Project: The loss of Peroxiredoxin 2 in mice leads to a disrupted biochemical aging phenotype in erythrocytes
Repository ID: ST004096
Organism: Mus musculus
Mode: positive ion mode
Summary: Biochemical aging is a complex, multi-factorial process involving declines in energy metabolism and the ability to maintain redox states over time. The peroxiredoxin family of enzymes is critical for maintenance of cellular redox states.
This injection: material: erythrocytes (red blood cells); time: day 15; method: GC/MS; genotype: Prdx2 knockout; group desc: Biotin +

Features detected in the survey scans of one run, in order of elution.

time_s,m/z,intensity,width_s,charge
815,355.0,1.2e5,2,1
815,429.3,8.1e4,2,-
816,221.3,1.3e5,2,-
816,282.1,1.2e5,3,-
816,267.2,1.0e5,2,1
816,131.1,7.7e4,1,-
817,203.1,1.2e5,1,-
817,57.2,7.7e4,1,-
817,133.0,1.1e5,3,-
817,340.6,6.6e4,3,-
817,204.3,6.1e4,1,-
817,205.1,5.7e4,2,-
817,299.3,9.2e4,2,1
819,429.2,6.8e4,1,1
819,343.2,5.8e4,4,1
819,280.2,6.5e4,2,-
819,117.1,5.9e4,1,-
820,191.0,1.4e5,10,-
820,206.1,1.2e5,5,-
820,96.3,9.1e4,1,-
820,97.2,5.9e4,1,-
821,299.1,7.6e4,4,-
821,81.1,7.3e4,2,-
821,377.1,7.2e4,1,-
821,378.2,6.5e4,1,-
822,72.5,2.4e5,1,-
822,205.1,1.1e5,3,-
822,149.1,6.0e4,1,-
822,145.8,6.4e4,3,-
823,205.9,6.7e4,1,-
823,129.2,6.5e4,2,-
824,311.2,7.1e4,3,-
824,97.0,5.7e4,2,-
824,78.0,6.3e4,2,-
825,192.2,8.8e4,1,-
825,149.2,7.7e4,1,-
825,193.6,6.0e4,1,-
825,57.2,5.9e4,5,-
825,313.3,5.6e4,1,1
825,96.2,1.5e5,3,-
825,355.2,7.4e4,1,-
826,429.1,6.2e4,1,-
826,69.1,6.2e4,6,-
826,299.1,9.8e4,2,1
827,193.2,1.1e5,1,-
827,190.7,8.4e4,4,-
828,132.2,6.0e4,2,-
828,327.0,8.0e4,3,-
828,135.2,6.3e4,1,-
829,59.0,6.0e4,4,-
829,206.5,2.3e5,1,-
829,72.2,6.8e4,5,-
829,267.1,9.9e4,3,-
830,192.9,9.3e4,2,-
830,221.1,8.7e4,4,-
831,55.1,7.7e4,3,-
831,145.8,5.8e4,1,-
831,144.0,5.7e4,1,-
831,206.4,1.7e5,7,-
831,131.0,9.1e4,1,-
831,205.3,7.6e4,5,-
831,69.1,6.8e4,3,-
831,192.1,5.9e4,3,-
832,145.0,6.3e4,2,-
833,149.2,7.7e4,3,1
833,204.4,6.1e4,3,-
833,117.1,6.0e4,5,-
833,342.2,9.5e4,3,-
833,343.1,7.3e4,2,1
834,146.1,6.7e4,3,-
834,299.4,6.1e4,2,-
834,355.2,8.6e4,6,-
834,220.7,7.3e4,2,-
834,222.3,6.7e4,1,-
834,280.4,6.7e4,1,-
834,429.0,8.8e4,2,-
834,265.2,6.0e4,3,-
834,134.1,6.0e4,1,-
834,72.2,1.1e5,1,-
835,299.1,1.0e5,4,-
835,117.1,6.7e4,2,-
835,430.3,5.8e4,1,-
836,133.1,1.7e5,3,-
836,95.2,6.9e4,4,-
836,129.0,5.7e4,4,-
837,148.2,1.0e5,3,-
837,205.9,9.1e4,3,-
837,299.3,7.8e4,2,-
837,77.1,7.8e4,3,-
838,95.1,6.3e4,4,-
838,176.9,5.7e4,1,-
838,280.6,1.0e5,3,-
838,132.7,6.7e4,2,-
839,96.0,9.8e4,4,-
839,249.0,6.6e4,1,-
839,283.2,1.5e5,3,-
839,282.1,1.3e5,8,-
839,204.7,8.4e4,2,-
839,177.3,6.2e4,4,1
840,72.3,1.2e5,4,-
840,69.1,7.3e4,1,-
840,131.3,6.5e4,2,-
840,190.6,9.4e4,3,-
840,221.2,1.4e5,4,-
841,326.9,1.0e5,2,-
841,253.1,7.0e4,1,-
841,93.1,6.9e4,3,-
842,205.5,1.0e5,3,-
842,149.3,8.1e4,2,-
842,299.1,1.4e5,2,-
842,146.1,8.1e4,3,-
842,135.1,7.3e4,2,-
842,192.3,9.8e4,3,-
842,355.3,7.2e4,1,-
842,326.4,6.7e4,2,-
842,210.1,6.0e4,1,-
843,67.1,5.8e4,2,-
843,267.0,1.0e5,7,-
843,340.2,8.6e4,2,-
843,343.1,7.2e4,1,-
843,115.2,5.9e4,1,-
843,145.1,6.0e4,1,-
844,355.0,9.2e4,1,-
844,429.1,8.6e4,2,-
844,191.6,7.0e4,2,-
844,57.2,5.7e4,1,-
844,204.9,1.1e5,1,-
844,132.2,8.6e4,2,-
844,430.1,6.7e4,1,-
844,326.1,5.7e4,1,-
844,220.0,6.0e4,2,-
844,69.1,7.9e4,2,-
844,93.1,5.9e4,2,-
845,194.0,5.7e4,2,-
845,249.1,6.0e4,1,-
845,206.5,2.1e5,4,-
845,130.9,7.5e4,2,-
846,93.1,8.8e4,1,-
846,59.1,6.1e4,7,-
846,205.1,7.1e4,2,-
847,177.1,7.7e4,2,-
847,192.1,6.2e4,2,-
847,220.5,5.6e4,2,-
847,221.1,9.3e4,2,-
847,129.2,6.0e4,3,-
848,81.2,6.2e4,2,-
848,428.8,7.7e4,3,-
848,267.1,9.8e4,4,-
848,117.1,9.1e4,2,-
848,343.0,6.4e4,3,-
849,131.0,7.0e4,2,-
849,206.2,1.8e5,3,-
849,265.2,9.4e4,3,1
849,132.3,6.8e4,3,-
849,205.4,1.6e5,1,-
849,76.2,6.2e4,1,-
849,192.1,6.0e4,1,-
850,264.8,5.8e4,1,-
850,429.2,8.5e4,2,-
850,95.1,7.3e4,3,-
850,145.2,7.2e4,2,-
850,148.1,9.0e4,2,-
850,325.4,6.3e4,2,-
851,67.0,6.3e4,1,-
851,220.5,7.6e4,2,-
851,72.4,1.7e5,5,-
851,191.3,1.2e5,2,-
851,340.6,8.8e4,2,-
851,266.0,6.7e4,3,-
852,190.8,1.8e5,3,-
852,71.9,7.1e4,2,-
852,146.0,6.7e4,3,-
852,431.2,6.5e4,3,-
853,430.2,7.2e4,2,-
853,133.2,1.3e5,2,-
853,266.2,6.7e4,2,-
853,253.0,5.7e4,3,-
854,95.0,7.3e4,2,-
854,205.2,1.2e5,7,-
854,93.3,7.0e4,3,-
855,192.5,8.1e4,3,-
855,129.1,7.4e4,3,-
855,340.0,6.1e4,6,-
855,145.6,9.2e4,1,-
855,117.2,6.5e4,1,-
855,428.9,7.4e4,4,-
856,205.5,9.9e4,5,-
856,194.1,5.9e4,1,-
856,300.1,5.9e4,1,-
857,190.6,8.0e4,2,-
857,326.0,6.4e4,3,-
857,117.1,8.1e4,4,-
857,266.1,5.8e4,2,-
857,266.6,7.0e4,2,-
857,328.0,6.7e4,1,-
858,249.1,6.6e4,2,-
858,149.1,7.7e4,4,-
858,204.6,6.2e4,3,-
858,119.1,5.8e4,1,-
859,59.0,7.1e4,4,-
859,163.2,6.5e4,2,-
859,400.8,6.5e4,2,-
859,165.2,5.8e4,1,-
859,78.1,6.1e4,2,-
859,177.1,8.2e4,3,-
859,278.9,5.7e4,4,-
860,135.1,8.5e4,4,-
860,97.1,7.1e4,1,-
860,401.2,5.8e4,3,-
861,146.3,8.3e4,3,-
861,325.4,1.2e5,2,-
861,55.1,9.6e4,15,-
861,210.1,6.3e4,4,-
861,93.1,6.6e4,3,-
862,295.1,7.3e4,2,-
862,415.2,7.2e4,2,-
862,103.0,6.2e4,5,-
862,82.3,5.9e4,2,-
862,340.3,8.9e4,2,-
862,57.2,6.1e4,3,-
862,192.1,9.2e4,10,-
862,135.0,6.5e4,2,-
863,77.1,9.6e4,2,-
863,76.1,5.7e4,2,-
863,145.7,6.8e4,2,-
864,315.1,2.1e5,2,1
864,132.5,1.3e5,3,-
864,299.1,1.0e5,7,-
864,177.1,9.1e4,4,-
864,230.2,9.0e4,1,-
864,169.2,8.4e4,1,-
864,258.3,6.8e4,1,-
864,317.0,6.7e4,2,-
864,264.4,5.9e4,2,-
864,129.1,9.2e4,1,-
864,190.6,9.3e4,3,-
864,95.0,8.8e4,1,-
865,355.1,1.6e5,2,1
865,117.2,7.3e4,2,-
865,357.1,5.7e4,1,-
865,59.2,7.5e4,5,-
865,114.9,6.2e4,3,-
865,299.4,5.8e4,1,-
866,133.0,1.9e5,13,-
866,280.3,8.3e4,7,-
866,146.0,8.0e4,1,-
866,415.1,6.4e4,9,1
867,190.3,6.7e4,2,-
867,220.7,6.3e4,2,-
867,222.1,5.7e4,3,-
867,268.1,8.2e4,3,-
867,339.1,8.1e4,1,-
867,131.2,6.4e4,5,-
867,203.5,6.9e4,1,-
867,356.2,6.6e4,2,-
868,343.1,1.1e5,2,-
868,327.0,1.4e5,8,-
868,205.1,1.1e5,1,-
868,340.3,1.0e5,3,-
868,55.1,7.8e4,7,-
868,279.3,5.6e4,2,-
868,69.0,8.6e4,2,-
868,95.4,6.9e4,3,-
868,278.7,5.8e4,2,-
869,95.2,7.5e4,4,-
869,265.1,9.7e4,5,-
869,299.2,7.8e4,7,-
869,59.0,7.6e4,2,-
870,71.3,5.9e4,4,-
870,205.2,1.4e5,1,-
870,133.3,8.4e4,1,-
870,249.2,8.5e4,1,-
870,254.3,5.9e4,2,-
870,324.7,1.0e5,1,-
870,293.2,6.1e4,1,-
871,204.2,7.8e4,5,-
871,430.2,6.1e4,7,-
871,220.5,6.0e4,3,-
871,210.2,7.1e4,5,-
871,145.1,7.0e4,4,-
871,328.0,5.8e4,2,-
871,253.1,6.6e4,2,-
871,115.1,5.8e4,2,-
872,72.5,2.5e5,2,-
872,129.1,7.5e4,3,-
872,194.1,6.3e4,2,-
872,266.5,6.1e4,1,-
872,280.5,2.2e5,2,-
873,72.2,9.5e4,2,-
873,179.0,6.2e4,1,-
873,97.0,7.7e4,1,-
873,295.1,6.6e4,3,-
873,78.2,6.3e4,2,-
873,280.1,1.1e5,2,-
873,93.1,7.6e4,4,-
873,197.1,6.5e4,2,-
874,134.9,1.0e5,2,-
874,265.1,1.1e5,2,-
874,161.1,6.8e4,2,-
874,135.1,1.1e5,2,-
874,205.0,1.0e5,4,-
875,220.6,6.5e4,2,-
875,489.1,6.1e4,2,-
875,132.3,8.8e4,2,-
875,131.1,7.1e4,3,-
875,223.1,6.9e4,2,-
875,414.8,5.6e4,3,-
876,194.1,7.4e4,3,-
876,280.4,1.0e5,5,-
876,280.1,8.2e4,3,-
877,284.2,6.9e4,2,-
877,340.1,6.8e4,1,-
877,103.0,6.6e4,1,-
877,313.3,7.6e4,2,-
877,79.0,6.5e4,1,-
878,324.7,1.1e5,1,-
878,179.1,6.1e4,1,-
878,133.3,2.1e5,1,-
878,204.9,2.0e5,1,-
878,339.2,5.7e4,2,-
879,117.1,1.0e5,2,-
879,105.1,7.5e4,2,-
879,134.1,1.7e5,1,-
879,119.1,1.6e5,1,-
879,132.6,1.5e5,2,-
879,69.2,6.8e4,2,-
880,71.9,7.3e4,3,-
880,269.1,6.6e4,2,-
881,280.3,8.8e4,4,-
882,127.0,1.5e5,1,-
882,463.4,8.8e4,2,-
882,295.8,5.7e4,3,-
882,462.8,7.4e4,1,-
882,140.2,2.6e5,2,-
882,371.7,1.8e5,1,-
882,450.4,1.8e5,1,1
882,277.3,1.2e5,2,-
882,448.6,1.1e5,2,-
882,264.6,1.1e5,1,-
882,62.0,6.6e4,2,-
882,404.3,6.0e4,1,1
883,114.1,2.3e5,1,-
883,357.3,1.6e5,2,-
883,303.6,1.6e5,1,-
883,456.2,1.5e5,2,-
883,323.5,1.1e5,2,-
883,316.3,9.3e4,2,-
883,286.7,7.3e4,3,-
883,309.2,7.0e4,2,-
883,433.5,5.6e4,1,-
883,267.1,2.3e5,2,-
883,253.2,2.1e5,1,-
883,66.1,2.0e5,2,-
883,222.3,1.7e5,2,-
883,100.2,1.7e5,2,-
883,210.2,1.5e5,2,-
883,356.2,1.4e5,3,-
883,430.1,1.3e5,2,-
883,60.0,1.3e5,2,-
883,345.2,1.2e5,2,-
883,441.4,1.2e5,1,-
883,288.3,1.1e5,2,-
883,343.9,1.1e5,3,-
883,297.3,1.0e5,2,-
883,286.1,7.3e4,2,-
883,88.0,6.5e4,2,-
883,417.1,6.1e4,3,-
883,298.3,6.0e4,2,-
883,456.5,2.6e5,1,-
883,351.2,2.5e5,2,-
883,65.1,2.3e5,1,-
883,168.2,2.3e5,2,-
883,239.2,2.2e5,1,-
883,314.3,2.2e5,1,-
883,287.3,2.0e5,1,-
883,300.3,2.0e5,2,-
883,258.3,1.9e5,2,-
883,303.3,1.8e5,2,1
883,362.9,1.7e5,1,-
883,250.1,1.7e5,1,-
883,285.3,1.6e5,1,-
883,240.2,1.5e5,1,-
883,243.3,1.5e5,2,-
883,226.2,1.5e5,2,-
883,289.3,1.5e5,2,-
883,312.2,1.5e5,1,-
883,315.3,1.4e5,2,-
883,242.1,1.4e5,1,-
883,244.4,1.4e5,2,-
883,364.9,1.4e5,2,-
883,225.1,1.3e5,2,-
883,269.3,1.3e5,2,-
883,322.9,1.3e5,1,-
883,237.4,1.2e5,2,-
883,321.9,1.2e5,2,-
883,349.3,1.1e5,2,-
883,442.1,1.1e5,1,-
883,350.3,1.1e5,2,-
883,223.3,1.1e5,2,-
883,348.4,8.7e4,2,-
